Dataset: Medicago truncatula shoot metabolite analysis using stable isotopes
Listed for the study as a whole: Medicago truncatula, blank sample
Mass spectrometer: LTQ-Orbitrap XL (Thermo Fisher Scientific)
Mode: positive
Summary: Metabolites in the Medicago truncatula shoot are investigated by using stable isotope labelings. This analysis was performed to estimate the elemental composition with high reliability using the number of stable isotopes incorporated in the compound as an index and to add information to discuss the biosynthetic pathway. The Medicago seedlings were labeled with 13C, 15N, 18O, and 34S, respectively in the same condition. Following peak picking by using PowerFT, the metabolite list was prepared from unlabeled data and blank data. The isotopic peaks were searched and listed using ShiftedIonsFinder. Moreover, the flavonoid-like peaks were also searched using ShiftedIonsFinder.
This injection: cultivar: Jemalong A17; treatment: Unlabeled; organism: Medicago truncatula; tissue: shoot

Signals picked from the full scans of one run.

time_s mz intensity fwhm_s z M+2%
1956 505.205 8.0e5 8 - -
1989 588.324 6.5e6 10 1 5
1989 616.355 4.4e6 10 1 6
1989 593.279 1.2e6 10 1 5
2005 512.308 2.9e6 12 1 4
2005 484.276 2.7e6 12 1 2
2014 1045.559 4.5e6 12 1 20
2014 1090.617 4.2e6 12 1 22
2014 1067.542 7.5e5 14 1 18
2031 988.585 6.7e6 12 1 20
2031 943.527 3.2e6 12 1 18
2031 965.510 9.7e5 14 1 17
2036 512.308 1.5e6 12 1 4
2062 1090.618 8.5e5 15 1 19
2081 1176.618 7.2e5 12 1 22
2109 1074.586 1.0e6 12 1 19
2170 1114.616 9.0e6 17 1 23
2170 1069.559 8.7e6 17 1 22
2174 1091.541 8.0e5 34 1 22
2212 294.264 5.3e6 16 1 1
2212 249.207 1.0e6 18 1 -
2214 722.434 1.1e6 10 1 7
2218 432.239 2.4e7 13 1 4
2218 387.181 1.7e6 11 1 2
2218 409.163 1.3e6 13 1 2
2218 404.208 1.3e6 9 1 2
2252 1200.617 2.1e6 14 1 26
2252 1155.560 1.3e6 14 1 23
2296 476.278 1.2e6 13 1 3
2302 327.087 8.4e5 13 1 -
2373 404.320 8.7e5 545 - -
2434 599.411 8.1e5 12 1 9
2444 518.325 1.4e6 14 1 4
2448 478.294 1.8e6 12 1 3
2472 560.380 9.1e5 10 1 5
2476 358.369 1.5e6 10 1 2
2494 478.294 9.1e5 12 1 3
2496 518.325 1.2e6 15 1 4
2504 326.379 8.8e5 10 1 -
2534 213.149 7.4e5 14 1 -
2546 583.416 1.7e6 13 1 10
2650 454.294 1.5e6 15 1 2
2667 756.555 7.1e5 744 1 -
2680 520.341 1.1e6 20 1 4
2688 782.571 2.3e6 518 1 -
2688 758.571 2.3e6 550 1 -
2749 716.524 1.5e6 353 - -
2780 338.342 7.0e5 71 1 -
2828 613.484 1.3e6 39 1 10
2828 954.617 1.2e6 41 1 17
2832 982.648 1.6e6 38 1 18
2832 959.572 9.8e5 43 - -
2872 327.272 7.2e5 476 - -
2967 534.286 2.8e6 10 1 6
2982 532.356 2.1e6 44 1 5
3033 504.406 1.0e6 20 1 5
3042 502.390 7.9e5 12 1 -
3073 708.513 3.5e6 90 1 11
3091 716.605 1.3e6 161 - -
3091 450.322 8.9e5 12 1 3
3125 852.585 7.3e5 20 1 14
3139 506.422 1.0e6 16 1 6
3166 1019.220 1.7e6 9 1 92
3183 1026.322 5.0e6 44 1 92
3189 1019.220 4.4e6 9 1 97
3208 599.411 1.1e6 16 1 9
3231 693.529 8.0e5 59 1 -
3240 716.605 1.3e6 129 1 -
3253 599.411 1.1e6 34 1 6
3259 820.595 5.3e6 19 1 15
3259 792.564 2.0e6 27 1 13
3267 797.519 1.9e6 34 1 13
3296 811.498 9.4e5 30 1 13
3319 282.280 7.6e5 17 1 -
3325 656.227 1.5e6 13 1 26
3412 693.529 1.2e6 147 - -
3412 695.545 7.1e5 140 - -
